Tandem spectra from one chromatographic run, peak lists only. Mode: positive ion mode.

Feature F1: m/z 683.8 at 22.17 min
dominant (> 70 %): 428.7 | major (30–70 %): 358.4 | minor (10–30 %): 354.7, 372.7, 460.4 | trace (≤ 10 %): 224.7, 238.3, 268.9, 284.6, 298.6, 324.9, 340.7, 356.6, 357.4, 371.9, 386.5, 389.4, 444.6, 446.3, 646.7, 666.5

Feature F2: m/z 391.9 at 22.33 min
dominant (> 70 %): 148.9, 278.7 | major (30–70 %): 166.7, 260.3 | trace (≤ 10 %): 111.9, 112.7, 149.9, 162.8, 165.7, 180.6, 181.7, 183.5, 258.2, 259.3, 261.5, 278.0, 279.7, 341.6

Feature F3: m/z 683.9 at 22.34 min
dominant (> 70 %): 428.7 | major (30–70 %): 358.4 | minor (10–30 %): 354.7 | trace (≤ 10 %): 238.1, 238.8, 240.8, 266.9, 268.9, 284.5, 298.4, 324.7, 341.0, 342.2, 356.8, 357.6, 372.4, 386.3, 444.6, 459.0, 460.4, 488.6, 653.1, 684.0

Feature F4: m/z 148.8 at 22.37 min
dominant (> 70 %): 116.5 | major (30–70 %): 134.4 | minor (10–30 %): 148.8 | trace (≤ 10 %): 102.7, 114.7, 120.2, 129.9, 130.5, 132.9, 133.7

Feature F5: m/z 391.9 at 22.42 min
dominant (> 70 %): 148.9, 278.6 | major (30–70 %): 166.6, 260.4 | trace (≤ 10 %): 112.6, 149.9, 162.9, 164.6, 180.5, 258.2, 259.2, 261.2, 276.8, 277.6, 279.8

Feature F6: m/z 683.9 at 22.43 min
dominant (> 70 %): 428.7 | major (30–70 %): 358.4 | minor (10–30 %): 354.7 | trace (≤ 10 %): 203.1, 268.6, 284.6, 294.7, 298.6, 325.1, 340.9, 342.6, 356.5, 368.7, 370.8, 372.5, 386.6, 388.9, 418.5, 444.2, 446.1, 460.3, 487.3, 488.8, 567.7

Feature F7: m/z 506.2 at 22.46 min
dominant (> 70 %): 488.1 | minor (10–30 %): 442.2, 506.4 | trace (≤ 10 %): 203.0, 223.0, 267.8, 326.1, 367.7, 376.6, 381.2, 393.0, 394.5, 412.3, 425.6, 439.3, 449.2, 459.1, 471.4, 488.9, 499.0

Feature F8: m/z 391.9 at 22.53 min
dominant (> 70 %): 148.9, 278.6 | major (30–70 %): 166.7 | minor (10–30 %): 259.9, 260.6 | trace (≤ 10 %): 112.4, 147.7, 149.8, 163.0, 165.1, 167.7, 180.7, 181.7, 257.0, 258.3, 277.9, 279.7

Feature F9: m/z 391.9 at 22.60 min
dominant (> 70 %): 148.9, 278.6 | major (30–70 %): 166.6, 260.4 | trace (≤ 10 %): 112.4, 150.0, 162.8, 180.5, 258.6, 259.8, 279.7

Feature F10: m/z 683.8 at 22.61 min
dominant (> 70 %): 428.7 | major (30–70 %): 358.4 | minor (10–30 %): 354.8 | trace (≤ 10 %): 224.5, 238.5, 268.8, 284.5, 294.6, 298.4, 323.4, 325.0, 340.7, 342.3, 356.7, 357.6, 370.7, 371.9, 372.6, 444.4, 460.1, 460.7

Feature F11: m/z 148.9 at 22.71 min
dominant (> 70 %): 116.6 | minor (10–30 %): 134.6, 148.7 | trace (≤ 10 %): 73.2, 115.3, 115.9, 117.5, 129.8, 130.5

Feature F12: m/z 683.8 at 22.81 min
dominant (> 70 %): 428.7 | major (30–70 %): 358.4 | minor (10–30 %): 354.7, 372.4 | trace (≤ 10 %): 224.6, 266.9, 268.8, 281.0, 284.5, 294.6, 298.5, 325.0, 341.1, 356.5, 357.5, 370.5, 386.3, 390.1, 444.6, 459.6, 460.4, 488.7, 562.7, 674.6, 680.7

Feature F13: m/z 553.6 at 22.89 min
dominant (> 70 %): 348.7, 553.3 | major (30–70 %): 413.8, 522.8, 538.3 | minor (10–30 %): 270.6, 325.8, 372.7, 414.6, 447.4, 474.3, 480.2, 518.3, 519.0, 520.9, 548.6 | trace (≤ 10 %): 385.8, 462.6, 515.3

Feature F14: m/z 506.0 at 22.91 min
dominant (> 70 %): 488.0 | minor (10–30 %): 506.2 | trace (≤ 10 %): 442.8, 496.8

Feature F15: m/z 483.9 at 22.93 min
dominant (> 70 %): 465.7 | minor (10–30 %): 258.5, 338.1, 466.6, 484.0 | trace (≤ 10 %): 314.9, 472.6

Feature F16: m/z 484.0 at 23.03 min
dominant (> 70 %): 465.9 | major (30–70 %): 465.1 | minor (10–30 %): 471.8, 484.1 | trace (≤ 10 %): 315.3, 340.2, 390.7, 452.6

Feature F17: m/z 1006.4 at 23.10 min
dominant (> 70 %): 1006.5 | minor (10–30 %): 504.2, 847.6, 907.4, 908.3

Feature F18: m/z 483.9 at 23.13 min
dominant (> 70 %): 465.9 | major (30–70 %): 484.0 | minor (10–30 %): 469.5, 472.8 | trace (≤ 10 %): 175.1, 226.9, 245.9, 322.1, 467.0

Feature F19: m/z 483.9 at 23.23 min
dominant (> 70 %): 466.2 | major (30–70 %): 362.4, 465.3, 484.0 | minor (10–30 %): 304.0, 339.0, 389.7 | trace (≤ 10 %): 299.6, 301.2, 330.1, 361.6, 468.6, 471.2, 474.8

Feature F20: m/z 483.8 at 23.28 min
dominant (> 70 %): 466.1 | major (30–70 %): 202.6, 369.6, 465.3, 481.4 | minor (10–30 %): 237.5, 242.8, 272.8, 316.1, 323.0, 342.5 | trace (≤ 10 %): 472.4

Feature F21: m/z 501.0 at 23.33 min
dominant (> 70 %): 466.1, 483.3, 484.1 | major (30–70 %): 380.0, 388.6, 421.1, 500.8 | minor (10–30 %): 246.0, 281.6, 386.8, 426.8, 443.9 | trace (≤ 10 %): 352.8, 418.2

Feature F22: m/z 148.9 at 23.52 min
dominant (> 70 %): 116.6 | minor (10–30 %): 134.4, 148.8 | trace (≤ 10 %): 85.0, 101.8, 115.9, 129.9, 147.1

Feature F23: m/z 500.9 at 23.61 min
dominant (> 70 %): 483.9 | major (30–70 %): 388.7, 466.1, 501.0 | minor (10–30 %): 357.0, 387.7, 429.4 | trace (≤ 10 %): 276.4, 397.1, 471.5

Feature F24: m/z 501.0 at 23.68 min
dominant (> 70 %): 483.8 | major (30–70 %): 500.9 | minor (10–30 %): 388.6, 433.1, 465.9 | trace (≤ 10 %): 357.7, 499.1

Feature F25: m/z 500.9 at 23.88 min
dominant (> 70 %): 388.6, 466.0 | major (30–70 %): 501.0 | minor (10–30 %): 182.8, 196.6, 276.6, 483.6 | trace (≤ 10 %): 275.3, 386.4, 418.8, 419.8, 486.6

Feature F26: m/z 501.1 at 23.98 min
dominant (> 70 %): 466.1, 483.4, 484.0 | major (30–70 %): 501.2 | minor (10–30 %): 276.0, 388.1, 392.3, 413.4, 419.6, 440.7 | trace (≤ 10 %): 308.1, 382.6, 384.2, 420.3

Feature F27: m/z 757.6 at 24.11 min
dominant (> 70 %): 298.4, 502.7 | major (30–70 %): 312.5, 358.3, 428.6, 730.4 | minor (10–30 %): 266.5, 280.9, 386.4, 414.8, 445.9, 588.7, 682.1, 711.1, 729.7, 745.0 | trace (≤ 10 %): 282.5, 296.8, 297.7, 327.0, 340.9, 357.6, 372.4, 460.4, 530.3, 688.0, 724.8, 747.7

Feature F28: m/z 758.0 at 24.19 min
dominant (> 70 %): 298.5, 428.7, 502.8 | major (30–70 %): 312.3 | minor (10–30 %): 266.8, 280.8, 282.4, 297.7, 358.3, 414.7, 502.1, 729.8, 745.2 | trace (≤ 10 %): 284.6, 296.6, 313.3, 316.4, 342.9, 344.5, 354.8, 356.6, 372.2, 400.7, 446.3, 518.7, 656.5, 725.1, 730.5

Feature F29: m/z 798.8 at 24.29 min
dominant (> 70 %): 775.3, 776.0 | minor (10–30 %): 603.6, 767.0, 767.8, 784.8 | trace (≤ 10 %): 488.5, 520.3, 521.9, 553.5, 641.5, 757.9, 765.8, 781.0, 783.4, 788.2

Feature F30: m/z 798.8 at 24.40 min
dominant (> 70 %): 775.6 | major (30–70 %): 774.8 | minor (10–30 %): 767.8, 776.3, 798.5 | trace (≤ 10 %): 522.0, 553.5, 570.4, 599.8, 604.1, 608.2, 613.4, 685.8, 713.0, 729.1, 752.0, 752.7, 770.5, 779.7, 784.7

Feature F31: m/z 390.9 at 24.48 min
dominant (> 70 %): 148.9, 278.7 | major (30–70 %): 166.7 | minor (10–30 %): 166.0, 260.4 | trace (≤ 10 %): 112.5, 148.3, 162.9, 180.6, 258.1, 259.6, 277.4

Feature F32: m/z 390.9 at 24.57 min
dominant (> 70 %): 148.9 | major (30–70 %): 166.6, 278.6 | minor (10–30 %): 260.4 | trace (≤ 10 %): 112.5, 162.8, 165.9, 180.6, 258.4, 259.5, 277.5

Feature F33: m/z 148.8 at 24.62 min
dominant (> 70 %): 116.6 | minor (10–30 %): 134.4, 148.6 | trace (≤ 10 %): 72.6, 114.7, 120.6, 129.9, 132.0, 133.7

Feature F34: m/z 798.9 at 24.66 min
dominant (> 70 %): 775.2, 776.1 | minor (10–30 %): 772.8, 784.2, 799.0 | trace (≤ 10 %): 521.4, 523.5, 550.2, 553.1, 554.7, 556.5, 584.9, 601.9, 618.7, 741.1, 752.1, 756.4, 767.2, 767.9, 769.9, 770.8, 776.8, 780.5, 792.4

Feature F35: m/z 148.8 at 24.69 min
dominant (> 70 %): 116.5 | major (30–70 %): 148.9 | minor (10–30 %): 134.4 | trace (≤ 10 %): 121.1, 129.1, 129.8, 130.7, 131.8, 146.9

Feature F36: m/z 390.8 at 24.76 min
dominant (> 70 %): 148.9, 278.6 | major (30–70 %): 166.6 | minor (10–30 %): 260.4 | trace (≤ 10 %): 112.5, 162.9, 165.8, 180.7, 241.1, 259.0, 259.7

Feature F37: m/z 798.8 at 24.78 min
dominant (> 70 %): 775.1 | major (30–70 %): 776.0 | minor (10–30 %): 758.5, 767.1, 776.7, 784.1, 786.4 | trace (≤ 10 %): 583.2, 585.6, 598.6, 599.8, 652.3, 742.5, 751.9, 763.0, 771.0, 780.2, 781.4, 798.8

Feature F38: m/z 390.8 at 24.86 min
dominant (> 70 %): 148.9, 278.6 | major (30–70 %): 166.6 | minor (10–30 %): 260.2 | trace (≤ 10 %): 112.6, 148.2, 162.9, 180.6, 258.7

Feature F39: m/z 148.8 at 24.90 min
dominant (> 70 %): 116.6 | major (30–70 %): 134.4 | minor (10–30 %): 148.9 | trace (≤ 10 %): 72.3, 101.7, 106.9, 115.7, 129.8, 130.7

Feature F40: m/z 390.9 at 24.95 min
dominant (> 70 %): 148.9, 278.6 | major (30–70 %): 166.7 | minor (10–30 %): 260.5 | trace (≤ 10 %): 112.4, 148.2, 162.8, 180.6, 259.8

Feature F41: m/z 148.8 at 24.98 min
dominant (> 70 %): 116.6 | minor (10–30 %): 134.5, 148.9 | trace (≤ 10 %): 101.7, 102.9, 109.6, 130.5, 133.1, 136.4, 147.3

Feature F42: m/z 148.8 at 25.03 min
dominant (> 70 %): 116.6 | major (30–70 %): 148.7 | minor (10–30 %): 134.4 | trace (≤ 10 %): 84.6, 86.6, 114.1, 115.9, 120.7, 129.6, 130.8, 131.8

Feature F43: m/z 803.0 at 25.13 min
dominant (> 70 %): 792.8, 803.2 | major (30–70 %): 794.2 | minor (10–30 %): 354.9, 522.3, 537.8, 539.1, 606.8, 638.0, 697.0, 741.2, 744.7, 766.1, 774.0, 782.4, 783.8 | trace (≤ 10 %): 257.0, 503.9, 716.8, 724.8, 731.8, 765.1, 785.4, 788.5, 800.9

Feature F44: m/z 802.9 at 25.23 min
dominant (> 70 %): 366.9, 785.3 | major (30–70 %): 534.8, 756.2, 777.1, 783.7, 784.4 | minor (10–30 %): 503.0, 520.2, 538.4, 552.3, 605.4, 610.9, 654.9, 678.7, 679.7, 770.1, 772.5, 775.2, 793.3, 803.1 | trace (≤ 10 %): 677.4, 685.4, 730.5, 779.2

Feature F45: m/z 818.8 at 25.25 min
dominant (> 70 %): 523.0, 529.2, 698.3, 795.6, 796.2, 801.2 | major (30–70 %): 563.3, 582.6, 624.6, 635.8, 644.1, 660.5, 717.3, 741.3, 743.5, 748.1, 760.3, 773.1, 787.1 | minor (10–30 %): 298.4, 524.0, 610.1, 649.1, 659.1, 705.1, 771.9, 775.1, 790.5

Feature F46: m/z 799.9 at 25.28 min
dominant (> 70 %): 776.4, 800.2 | major (30–70 %): 308.4, 595.1, 602.1, 688.0, 771.9, 777.3, 782.8, 787.4 | minor (10–30 %): 537.5, 561.6, 652.2, 686.5, 715.2, 739.2, 753.3, 764.3, 767.7, 780.7, 781.8, 785.6, 788.3, 791.5, 798.1 | trace (≤ 10 %): 522.1, 553.5, 617.0

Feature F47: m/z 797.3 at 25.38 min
dominant (> 70 %): 470.0, 704.9, 788.2, 797.0 | major (30–70 %): 391.2, 473.7, 605.3, 686.0, 778.8, 795.7 | minor (10–30 %): 555.5, 652.9, 753.0 | trace (≤ 10 %): 512.8

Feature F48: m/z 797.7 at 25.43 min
dominant (> 70 %): 726.0, 781.0 | major (30–70 %): 555.8, 717.6, 774.8 | minor (10–30 %): 406.5, 539.5, 610.0, 623.2, 662.6, 741.9, 759.4, 780.3, 788.4, 790.5 | trace (≤ 10 %): 513.6, 522.8, 553.3, 561.8, 765.5, 795.9

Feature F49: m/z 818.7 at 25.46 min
dominant (> 70 %): 812.9 | major (30–70 %): 490.6, 562.8, 789.3, 800.9 | minor (10–30 %): 504.1, 608.9, 612.5, 623.9, 654.0, 799.0, 801.6, 804.1 | trace (≤ 10 %): 329.7, 755.0, 772.1, 794.6

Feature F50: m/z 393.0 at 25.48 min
dominant (> 70 %): 148.9, 279.7 | major (30–70 %): 149.9, 166.6, 261.4, 278.6 | minor (10–30 %): 167.6, 260.3, 280.7, 392.8 | trace (≤ 10 %): 107.0, 111.4, 112.5, 121.4, 151.0, 162.8, 163.6, 165.1, 168.6, 171.8, 180.5, 181.7, 205.5, 259.1, 262.5, 296.0

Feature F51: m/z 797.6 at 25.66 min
dominant (> 70 %): 697.2, 786.9, 788.9 | major (30–70 %): 586.6, 590.0, 603.9, 650.2, 691.9, 751.1, 770.6, 785.2, 797.4 | minor (10–30 %): 521.5, 562.0, 601.8, 615.2, 661.8, 726.3, 755.6, 766.1 | trace (≤ 10 %): 741.3

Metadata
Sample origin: Pseudomonas aeruginosa
Mass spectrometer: LCQ Advantage
Sample: treatment: taurolithocholic acid (TLCA); strain: PA14
Project: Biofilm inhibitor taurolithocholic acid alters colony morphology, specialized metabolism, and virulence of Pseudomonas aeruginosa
